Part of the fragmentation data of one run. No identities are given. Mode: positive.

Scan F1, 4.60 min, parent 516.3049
142.0259	100
145.1016	6
159.1192	9
171.1179	6
185.1348	6
205.1248	6
215.1430	5
413.2657	7
415.2728	12
437.2995	7
455.3256	12
462.2686	9
501.3116	9
516.3097	22

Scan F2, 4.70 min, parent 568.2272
393.2100	26
394.2128	8
411.2210	45
412.2276	14
429.2297	26
430.2328	10
447.2391	18
448.2408	6
509.1914	10
527.1974	71
528.2056	25
545.2092	100
546.2147	26
547.2072	9

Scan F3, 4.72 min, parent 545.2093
184.0743	32
213.1637	20
355.2654	40
373.2767	28
389.1596	26
393.2086	24
409.1898	25
411.2266	36
427.1988	19
429.2334	17
447.2415	32
527.1984	59
542.2886	39
545.2068	100

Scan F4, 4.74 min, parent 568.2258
393.2126	20
411.2229	32
412.2296	8
429.2336	26
430.2341	5
447.2439	23
491.1856	6
509.1894	10
527.1985	64
528.2015	14
529.1967	7
545.2118	100
546.2104	16
547.2060	6

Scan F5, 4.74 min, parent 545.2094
184.0730	29
355.2617	78
373.2742	41
393.2057	25
411.2178	33
447.2475	41
451.3310	20
488.3156	19
509.1792	25
527.1998	35
542.3111	33
543.1777	20
543.3534	19
545.2096	100

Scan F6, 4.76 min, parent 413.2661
126.0937	5
191.1058	4
207.1540	5
253.1823	6
269.1953	6
296.1904	5
331.1905	5
342.1725	10
379.2077	5
394.2571	8
395.2527	4
411.2110	15
411.2766	5
413.2663	100

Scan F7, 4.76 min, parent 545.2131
355.2637	34
373.2735	59
393.2120	43
409.1819	31
411.2192	68
429.2390	37
429.2976	44
447.2474	37
487.2266	35
527.2017	100
528.2028	41
543.1627	42
543.3284	45
545.2068	61

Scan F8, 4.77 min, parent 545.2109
184.0756	16
215.1451	20
355.2635	68
411.2251	32
429.2295	26
430.2978	14
465.2558	15
526.2367	21
527.1972	50
542.3156	15
542.3521	21
543.2864	21
543.3241	61
545.2126	100

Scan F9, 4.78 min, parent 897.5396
354.2579	8
355.2640	100
356.2716	20
371.2607	12
373.2746	80
374.2773	19
375.2680	6
389.2711	13
391.2868	10
406.2464	6
408.2826	6
799.5793	12
800.5663	7
897.5342	9

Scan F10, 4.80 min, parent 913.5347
353.2469	62
355.2676	93
356.2681	30
371.2579	91
373.2751	100
374.2745	39
389.2726	85
407.2851	34
425.2895	39
426.4094	20
427.2660	24
815.5831	60
816.5784	19
913.5360	21

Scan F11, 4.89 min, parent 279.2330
81.0677	8
85.0611	9
95.0805	9
107.0462	8
123.1173	10
135.1162	9
187.1355	10
243.1547	8
243.2164	10
250.1699	9
258.7100	9
259.0996	9
261.2249	8
279.2321	100

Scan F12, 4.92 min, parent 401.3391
135.1116	7
167.0695	6
213.1667	7
301.1739	7
348.2896	28
365.3179	11
366.3029	34
383.3205	11
384.1839	7
384.2812	9
399.2324	7
399.2701	14
399.3276	9
401.3366	100

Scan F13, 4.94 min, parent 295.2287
81.0676	36
99.0781	27
107.0654	25
119.0892	25
124.0727	37
148.1197	45
151.1095	46
161.1299	39
171.0388	27
236.0652	25
259.1469	27
261.1045	32
277.2224	100
295.2295	86

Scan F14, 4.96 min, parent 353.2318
81.0689	4
86.0975	6
129.0669	4
131.0836	4
136.1159	4
227.1883	6
231.1419	6
279.1197	4
319.2251	5
328.0807	5
338.2709	4
351.2115	14
351.2465	8
353.2327	100

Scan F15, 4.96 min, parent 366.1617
95.0826	8
134.0612	8
151.1178	7
167.0715	6
182.0501	72
184.0452	8
188.1053	7
194.0532	20
250.1118	100
267.1162	6
271.1271	6
322.2137	6
346.6908	6
366.1623	71

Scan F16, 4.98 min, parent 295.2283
99.0783	46
121.1044	32
163.1482	48
189.1104	51
196.1036	33
251.1380	32
276.1208	33
277.2267	50
278.2164	50
279.2313	35
283.1186	38
285.8726	31
293.2272	74
295.2281	100

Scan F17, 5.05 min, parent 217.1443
80.0526	9
97.0988	10
98.1038	10
104.0933	10
125.0968	40
131.1026	10
135.0818	15
153.0900	22
171.1426	10
189.1084	20
199.1315	35
200.1428	13
207.1094	12
217.1447	100

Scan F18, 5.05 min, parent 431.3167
107.0858	8
199.1530	9
227.1788	8
241.2010	9
255.2129	20
319.2313	8
355.2659	12
395.2993	10
399.3253	23
413.3068	100
414.3128	32
417.3374	10
429.2741	11
431.3198	69

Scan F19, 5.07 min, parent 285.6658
178.0920	19
206.1164	52
215.1226	42
224.1273	100
225.1315	15
233.1303	53
234.1344	15
242.1368	63
251.1447	37
254.1476	29
260.1483	96
263.1547	44
272.1557	96
273.1526	15

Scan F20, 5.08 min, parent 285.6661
178.0987	18
191.1055	19
196.0920	20
206.1160	30
215.1198	55
224.1261	61
233.1314	73
242.1349	100
245.1401	24
251.1417	81
260.1470	46
263.1507	39
272.1551	70
274.1549	18

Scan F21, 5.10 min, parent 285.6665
161.1329	17
206.1141	70
215.1201	96
224.1266	100
225.1277	16
233.1322	82
242.1354	48
243.1368	18
251.0872	16
251.1415	65
260.1451	46
263.1479	25
272.1562	63
274.1550	18

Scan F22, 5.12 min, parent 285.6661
95.0833	18
161.1326	21
203.1022	19
206.1149	26
215.1195	58
224.1254	100
233.1313	67
242.1367	51
251.1411	21
260.1501	22
263.1582	14
269.1888	14
271.1247	15
272.1578	53

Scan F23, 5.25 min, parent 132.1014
86.0951	87
87.0953	5
132.1016	100

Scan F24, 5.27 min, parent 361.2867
81.0681	9
119.0852	12
163.0769	9
241.2003	6
306.2814	10
324.2913	56
325.2950	17
329.1740	5
341.3185	30
342.3161	16
343.1906	6
344.2627	15
359.3280	100
361.2867	99

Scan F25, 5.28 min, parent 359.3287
139.1148	3
147.0795	3
159.1181	3
285.1594	4
322.2182	3
324.2906	66
325.1853	3
325.2919	16
329.1786	4
339.2444	3
341.3183	47
342.3070	11
344.2567	4
359.3293	100

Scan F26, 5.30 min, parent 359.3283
117.0712	3
123.1244	4
169.1057	4
182.1277	4
214.1330	4
306.2874	7
324.2914	80
325.2931	10
341.3174	41
342.3065	13
357.1678	4
357.2065	5
357.2592	6
359.3292	100

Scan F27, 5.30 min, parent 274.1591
113.9638	22
126.0541	18
163.1135	30
181.1196	68
209.1190	76
215.1185	31
224.1280	24
225.1197	18
227.1279	90
233.1304	40
250.1332	24
255.1599	77
259.1734	21
263.1541	100

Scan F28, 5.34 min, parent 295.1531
109.0979	7
113.9654	11
131.0843	6
134.0947	5
149.0581	6
154.9842	6
172.0867	6
179.0163	5
224.1134	8
264.8095	6
273.1141	7
273.1431	12
279.2334	6
295.1536	100

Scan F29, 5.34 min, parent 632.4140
355.2648	21
373.2816	9
411.2203	12
429.2318	35
430.2377	8
432.1908	15
447.2436	39
448.2456	12
465.2515	11
492.2105	9
605.3984	10
613.4167	7
629.3886	8
632.4125	100

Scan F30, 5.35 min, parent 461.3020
84.0781	3
130.0892	4
208.0931	3
274.1452	7
291.1661	4
337.1788	29
375.2289	4
393.2408	24
394.2389	3
405.2397	7
443.2947	6
459.2796	3
459.3439	3
461.3023	100

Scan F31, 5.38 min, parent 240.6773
81.0452	30
111.0778	18
156.0774	100
163.1288	22
166.1017	18
183.1265	33
195.1344	17
203.9021	25
204.1487	25
210.0497	31
218.1576	92
221.1547	28
223.1702	22
227.1618	17

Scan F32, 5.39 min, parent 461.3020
118.0841	7
161.0954	6
255.1745	10
274.1461	23
337.1805	37
338.1770	9
375.2294	6
393.2411	25
398.2677	5
405.2441	10
443.2867	7
459.3312	8
459.3636	5
461.3045	100

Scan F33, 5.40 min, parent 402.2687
95.0854	8
119.0864	5
121.0984	6
135.1130	4
183.1169	5
222.1836	8
261.2202	6
279.2372	10
280.1732	5
308.1631	9
336.2854	5
383.1957	5
400.3045	9
402.2694	100

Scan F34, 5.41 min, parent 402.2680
95.0839	22
111.1155	7
123.1199	11
179.0459	7
179.1465	7
206.1894	8
222.1896	9
279.2306	8
280.1715	17
308.1701	21
383.2096	7
400.2411	9
400.3049	8
402.2690	100

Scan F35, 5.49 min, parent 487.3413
95.0838	47
135.1159	49
149.1286	53
161.1306	83
173.1321	50
189.1641	47
199.1532	39
415.2037	39
421.2942	42
451.3228	78
453.3151	40
471.3007	65
485.2517	90
485.3219	100

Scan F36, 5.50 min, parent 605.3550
121.1008	69
125.0978	54
167.1068	100
185.1181	99
203.1286	89
219.1228	49
299.1480	55
367.2166	57
369.2295	100
385.2251	95
387.2431	85
403.2297	88
587.3440	73
605.3552	61

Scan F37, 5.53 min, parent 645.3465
147.0453	3
149.1327	4
177.0567	7
225.1144	5
241.1068	4
281.1216	2
333.2744	3
427.2401	4
443.2252	7
443.2650	3
642.3917	3
643.2781	4
643.3346	5
645.3466	100

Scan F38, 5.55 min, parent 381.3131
151.0772	5
163.0756	3
165.0899	2
247.2065	2
257.1939	2
275.2023	5
292.2303	5
346.2734	15
347.2854	3
363.3020	48
364.3054	10
381.3130	100

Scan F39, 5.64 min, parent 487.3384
145.1018	19
147.1174	22
185.1338	16
187.1490	21
201.1654	16
235.1649	17
357.2795	24
423.2938	20
439.3200	16
441.3305	15
485.2534	14
485.2936	18
485.3226	28
487.3411	100

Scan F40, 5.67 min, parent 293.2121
81.0679	21
93.0696	27
123.0840	23
147.1155	25
171.1181	29
173.1319	16
175.1517	19
212.1130	15
229.2047	21
237.1422	15
249.1845	23
269.2124	17
275.2009	37
293.2126	100

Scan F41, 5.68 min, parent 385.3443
350.3065	48
351.3071	7
365.3097	4
367.3336	95
368.3371	18
383.2899	7
383.3235	6
385.3454	100

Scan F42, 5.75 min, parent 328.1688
90.9494	11
147.1180	17
190.1205	11
277.1842	13
303.6926	52
304.1999	13
305.1517	18
309.2557	15
316.2023	14
316.6619	100
317.1614	42
317.6610	13
325.1499	15
328.1670	26

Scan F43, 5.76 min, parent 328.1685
263.1164	23
303.1093	19
303.1693	21
303.6901	91
304.1890	55
304.6905	32
311.2917	36
315.1918	17
315.2011	23
315.6942	17
316.6586	100
317.1634	29
317.6680	22
328.1658	31

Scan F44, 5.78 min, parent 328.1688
121.1040	15
232.1464	21
241.1498	19
260.1272	17
277.1718	15
303.6913	100
304.1909	23
305.1499	41
306.1926	30
315.1988	35
315.6969	36
316.6608	59
317.1636	35
324.6518	21

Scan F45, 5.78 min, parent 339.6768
79.0511	6
149.1319	6
248.1473	8
273.1393	5
280.2652	7
287.1418	5
305.1530	43
316.6608	100
317.1650	54
317.6642	17
318.1605	6
318.6569	7
328.1694	25
328.6716	11

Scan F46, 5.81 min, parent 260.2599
81.0622	4
85.1007	3
95.0837	3
109.1049	4
131.0898	3
180.0286	3
187.1391	2
189.1655	2
212.2327	12
213.1972	3
224.2351	10
242.2501	57
243.2522	7
260.2596	100

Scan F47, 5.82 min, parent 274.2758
106.0875	13
131.0085	5
160.1360	9
171.0869	6
194.0518	5
203.1132	6
229.1400	4
235.1334	5
243.1232	6
243.2139	4
252.1358	4
256.2623	7
260.1673	5
274.2754	100

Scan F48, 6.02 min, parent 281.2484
109.1019	30
111.1167	23
125.0922	18
135.1153	22
141.1274	17
156.1135	16
165.1264	17
175.1509	17
193.1549	23
206.9596	22
247.1445	16
263.2344	17
264.2346	20
281.2509	100

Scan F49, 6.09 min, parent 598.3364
146.0586	12
147.0628	6
148.0413	4
162.0550	71
163.0598	9
190.0504	20
191.0536	6
203.1791	4
208.0621	100
209.0646	9
575.2887	6
578.3121	5
580.3546	5
596.3514	4

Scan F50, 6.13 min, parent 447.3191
113.0571	3
147.1147	3
253.1993	5
271.2081	8
272.2097	4
285.1898	3
289.2192	7
374.2671	3
427.3183	3
430.2537	3
431.3127	6
445.2520	3
445.2943	5
447.3204	100

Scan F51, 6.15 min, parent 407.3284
107.0457	33
114.0921	16
123.1216	15
131.1195	39
157.1026	15
165.1285	12
302.1134	11
323.2575	12
348.2885	22
365.3076	13
387.2888	12
405.1944	14
405.2610	15
407.3297	100

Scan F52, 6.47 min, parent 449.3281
135.1138	10
147.1179	9
253.1974	39
271.2066	25
272.2177	12
289.2203	37
294.2829	13
312.2899	58
395.2997	11
431.3174	35
432.3250	12
447.2604	10
447.3153	22
449.3289	100

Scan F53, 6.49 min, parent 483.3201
206.1036	6
264.2682	4
282.2809	8
324.2900	6
342.3022	100
343.3033	19
462.3370	6
469.3331	10
480.3494	12
481.3615	5
483.3220	16

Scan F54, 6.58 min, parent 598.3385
146.0595	6
162.0558	52
163.0596	9
184.0720	4
190.0500	16
208.0610	100
209.0646	6
355.2618	22
356.2724	8
580.3839	5
596.4062	5
598.3404	12

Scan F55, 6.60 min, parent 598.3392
146.0610	14
162.0563	54
163.0603	8
190.0498	17
208.0615	100
209.0643	12
299.2601	6
355.2642	43
356.2754	7
562.3165	4
580.3272	4
595.3968	7
596.3655	4

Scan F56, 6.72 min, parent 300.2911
83.0841	5
97.0999	5
217.1989	12
218.2016	5
235.2076	13
253.2146	10
256.1644	6
265.2572	7
270.2810	6
280.2639	26
281.2682	10
282.2809	45
283.2879	9
300.2916	100

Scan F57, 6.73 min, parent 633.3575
81.0681	3
85.0257	4
95.0843	3
144.1015	3
183.0672	4
282.2842	5
300.2885	4
318.2995	71
319.3057	10
320.3045	3
630.3622	6
631.3504	4
631.3869	5
633.3585	100

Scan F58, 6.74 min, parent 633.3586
85.0281	8
130.0874	6
157.0530	4
173.1308	3
282.2805	5
300.2903	5
318.3009	61
319.2996	10
439.3630	3
630.3613	16
631.3698	9
631.4280	8
631.4763	5
633.3568	100

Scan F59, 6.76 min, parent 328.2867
81.0687	7
85.0573	4
121.0922	4
149.1279	5
155.1054	14
180.1482	5
217.0492	4
218.0904	5
265.2557	6
280.2695	6
310.2774	6
312.1320	5
314.6972	5
328.2871	100

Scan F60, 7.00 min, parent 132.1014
86.0725	8
86.0940	100
87.0977	12
122.0169	4
132.1012	100

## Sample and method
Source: Mus musculus
Acquired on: maXis
Study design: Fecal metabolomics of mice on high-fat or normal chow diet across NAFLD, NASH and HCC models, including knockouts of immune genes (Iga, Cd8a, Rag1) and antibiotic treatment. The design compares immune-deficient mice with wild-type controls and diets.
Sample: antibiotics: none; extract: ethanol-water (9:1); genotype: Iga knockout; health: no IgA; time: 6 months; material: feces; strain: C57Bl/6; method: reverse phase C18, ESI positive, maXis Impact HD; treatment: normal chow diet
Title: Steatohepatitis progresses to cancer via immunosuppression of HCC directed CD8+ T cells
